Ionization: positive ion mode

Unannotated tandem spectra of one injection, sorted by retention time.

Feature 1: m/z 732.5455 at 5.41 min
strong (>30%): 732.5520
medium (5-30%): 117.0858 131.0683 175.1365 291.2142 353.1782 389.1951 493.1758 581.3516 695.2628 715.5020 729.3836 729.4094 730.3787

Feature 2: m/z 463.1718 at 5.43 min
strong (>30%): 435.1488 440.1538 441.1556 458.1644
medium (5-30%): 381.1141 395.0947 397.1095 417.1370 436.1524 438.1584 442.1750 456.1544 459.1656 460.3496

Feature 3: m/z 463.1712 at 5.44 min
strong (>30%): 440.1562 458.1641
medium (5-30%): 397.1129 399.1251 400.1297 417.1306 435.1526 436.1518 441.1560 442.1547 459.1646 460.1601 461.2830 461.3781

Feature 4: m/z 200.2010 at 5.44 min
strong (>30%): 200.2022
medium (5-30%): 102.0902 115.9741 154.9958 172.9854 177.9766 178.9706 180.0684
weak (<5%): 131.9766 176.9366 183.1325

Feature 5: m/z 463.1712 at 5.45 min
strong (>30%): 440.1556 458.1664
medium (5-30%): 381.1153 397.1092 399.1273 417.1374 435.1494 438.1579 441.1557 442.1574 459.1732 460.1677 461.2548 463.1736

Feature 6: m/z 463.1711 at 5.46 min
strong (>30%): 440.1547 458.1670
medium (5-30%): 381.1153 397.1166 399.1269 417.1440 422.1429 435.1480 436.1562 439.1622 441.1591 442.1558 459.1696 460.1661

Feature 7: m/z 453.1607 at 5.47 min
strong (>30%): 303.1601 347.1890 373.2037
medium (5-30%): 187.1119 329.1771 330.1824 374.2082 404.1222 422.1344 423.1385 427.1409 429.6660 446.1440 451.1515

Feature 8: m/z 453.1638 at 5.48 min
strong (>30%): 347.1905 373.2020 428.1510 453.1619
medium (5-30%): 348.1609 371.2006 374.2038 405.1622 420.6612 421.3228 422.1377 423.1422 429.1513 433.1465

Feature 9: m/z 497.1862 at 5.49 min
strong (>30%): 373.2051 417.2338
medium (5-30%): 99.0426 109.0656 116.9644 205.0159 304.1628 347.1844 374.2145 415.2293 418.2283 454.1644 455.1674 497.1825

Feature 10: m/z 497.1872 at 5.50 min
strong (>30%): 373.2032 417.2276
medium (5-30%): 116.9649 179.0076 205.0132 303.1813 347.1986 374.2045 415.2347 418.2337 438.1786 453.1561 495.3358 497.1836

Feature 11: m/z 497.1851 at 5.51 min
strong (>30%): 373.2039 417.2294
medium (5-30%): 142.0306 205.0119 328.1663 374.2074 415.2307 418.2375 453.1610 454.1629 455.1698 494.2944 495.2919 497.1846

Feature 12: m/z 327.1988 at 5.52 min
strong (>30%): 327.2007
medium (5-30%): 85.1025 91.0530 95.0877 102.0631 107.0500 131.0843 159.0089 189.0549 213.0572 213.1666 227.1085 251.2016 309.1707

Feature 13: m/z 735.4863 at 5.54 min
strong (>30%): 735.4880
weak (<5%): 121.1039 183.0810 312.0727 365.1424 376.1061 406.2977 421.1824 505.0325 540.2529 713.3678 727.3532 732.5461 733.3959

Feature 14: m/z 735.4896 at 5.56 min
strong (>30%): 735.4888
weak (<5%): 231.0454 320.1763 329.1801 365.1411 385.2785 401.1741 409.2587 453.1613 634.1443 645.2864 679.4297 698.3344 732.5324

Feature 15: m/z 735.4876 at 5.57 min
strong (>30%): 735.4844
weak (<5%): 213.1131 215.1255 241.0469 293.1715 341.2661 380.2488 437.1992 484.5461 573.2771 574.7726 687.3646 695.3511 733.4265

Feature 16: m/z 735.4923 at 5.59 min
strong (>30%): 735.4902
weak (<5%): 152.9816 337.1468 352.0897 373.2063 384.1732 404.2724 419.1729 531.2432 535.2429 669.2747 694.3426 732.4094 733.3953

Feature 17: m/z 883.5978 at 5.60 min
strong (>30%): 883.5975
medium (5-30%): 881.4569
weak (<5%): 93.0705 158.9767 213.0187 264.0471 573.2822 706.2736 735.3298 769.3362 835.2145 843.4337 868.3702 880.6080

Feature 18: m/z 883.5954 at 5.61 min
strong (>30%): 883.5981
weak (<5%): 198.0675 238.1350 269.1806 288.1744 383.1526 416.1492 435.1551 454.1537 531.2828 552.6592 555.2962 568.1936 881.5311

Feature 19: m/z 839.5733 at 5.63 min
strong (>30%): 839.5718
weak (<5%): 117.0896 184.0739 298.1416 367.6589 417.2156 451.3020 529.2330 531.2626 688.2947 835.4387 835.6178 837.4763 837.6076

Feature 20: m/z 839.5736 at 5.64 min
strong (>30%): 839.5706
weak (<5%): 184.0736 199.0750 204.9990 351.2127 399.1812 445.2201 493.2974 511.1345 529.2213 626.1293 663.3450 795.2870 836.5919

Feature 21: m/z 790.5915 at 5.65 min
strong (>30%): 117.0900 131.0711 417.1387 435.1481 440.1554 463.1693 627.3506 743.3379 766.3594 790.5881
medium (5-30%): 175.1318 379.1031 397.1058 399.1231

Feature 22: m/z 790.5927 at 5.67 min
strong (>30%): 117.0886 440.1576 627.3549 743.3307 766.3389 790.5906
medium (5-30%): 175.1309 382.1198 397.1158 417.1441 435.1486 725.3198 744.3309 744.7990

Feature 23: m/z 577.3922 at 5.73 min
strong (>30%): 577.3929
medium (5-30%): 575.2858
weak (<5%): 123.0739 133.0833 206.1295 243.1121 401.1760 401.2499 455.3353 531.1273 531.5266 558.2925 575.2017 575.4505

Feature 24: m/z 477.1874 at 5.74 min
strong (>30%): 449.1645 454.1741 455.1762 472.1815
medium (5-30%): 411.1263 413.1409 414.1477 431.1527 432.1548 456.1723 470.1774 473.1911 474.1850 475.2651

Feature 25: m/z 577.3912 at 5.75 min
strong (>30%): 575.2822 577.3925
weak (<5%): 89.0627 291.1751 333.1628 337.1622 455.3289 474.1717 495.3886 539.4120 541.3727 575.2010 575.3639 575.4468

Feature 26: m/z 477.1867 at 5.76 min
strong (>30%): 431.1568 454.1707 472.1820
medium (5-30%): 395.1317 411.1270 413.1449 447.1725 449.1631 450.1708 452.1705 455.1774 456.1661 473.1848 474.1742

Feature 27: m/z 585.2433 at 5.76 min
strong (>30%): 505.2795 585.2415
medium (5-30%): 205.0181 227.1289 291.1935 417.2236 461.2509 503.2920 506.2857 507.2953 582.3632 583.2377 583.3404 583.3748

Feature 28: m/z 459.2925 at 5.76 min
strong (>30%): 397.1171 417.1372 435.1494 440.1531 459.2918
medium (5-30%): 341.0469 369.0808 379.1000 381.1121 399.1425 401.2876 415.1862 433.1951 438.1591

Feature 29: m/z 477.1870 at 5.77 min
strong (>30%): 449.1662 454.1706 472.1806
medium (5-30%): 395.1208 411.1270 413.1440 431.1561 436.1581 450.1679 452.1735 455.1707 456.1711 473.1854 474.1837

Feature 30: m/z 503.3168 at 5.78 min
strong (>30%): 381.1162 399.1292 415.1819 417.1367 422.1422 433.1884 435.1505 440.1581 441.1561 456.2055 458.1672 503.3207
medium (5-30%): 397.1765 436.1585
